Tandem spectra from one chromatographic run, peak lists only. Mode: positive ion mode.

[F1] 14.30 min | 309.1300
309.131;100
95.087;16
242.084;11
191.082;10
185.893;9
257.079;9
262.893;9
269.303;9
201.124;9
307.115;8
307.092;8
265.985;8
208.906;7
140.903;7

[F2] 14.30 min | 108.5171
93.045;100
106.013;79

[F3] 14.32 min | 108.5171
99.457;100

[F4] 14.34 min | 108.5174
106.015;100

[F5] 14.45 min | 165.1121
165.111;100
125.084;38
148.091;17
124.080;14
119.973;9
82.067;9
149.069;8
123.091;8
84.040;7
147.091;6
120.080;5
123.055;5
151.110;4

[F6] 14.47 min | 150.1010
150.100;100
80.945;12
132.080;11
82.942;9
93.042;5

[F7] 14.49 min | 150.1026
150.101;100
80.949;35
82.946;13
134.068;12
136.097;8
110.085;7
83.051;4

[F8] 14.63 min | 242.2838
242.282;100
189.055;19
90.978;14
85.098;9
199.113;6
139.986;5
150.069;5
114.951;5
214.133;5
157.087;4
200.036;4
155.980;4
235.876;3
119.059;3

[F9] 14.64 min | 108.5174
98.015;100
107.016;83
88.008;60
88.988;52
106.013;46
96.009;43
97.012;42

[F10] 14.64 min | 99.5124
97.010;100
88.005;20
89.002;11
98.008;3
74.934;2

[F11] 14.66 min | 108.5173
98.014;100
87.004;51
97.008;24
96.009;21
86.007;9
88.005;7
105.015;6
100.010;4
95.009;4
106.013;4
88.125;3
77.002;2
99.867;2

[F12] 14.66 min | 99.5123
97.010;100
88.006;30
98.007;12
89.002;5
92.946;3
87.003;3
96.012;3
95.014;3
83.999;2
90.947;1
96.974;1

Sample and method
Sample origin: Citrus sinensis
Instrument: maXis 4G
Preparation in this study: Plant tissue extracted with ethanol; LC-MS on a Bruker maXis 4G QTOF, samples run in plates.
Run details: material: Leaf; strain: Valencia; genotype: rootstock: Swingle; hlb disease rating: 3
Dataset: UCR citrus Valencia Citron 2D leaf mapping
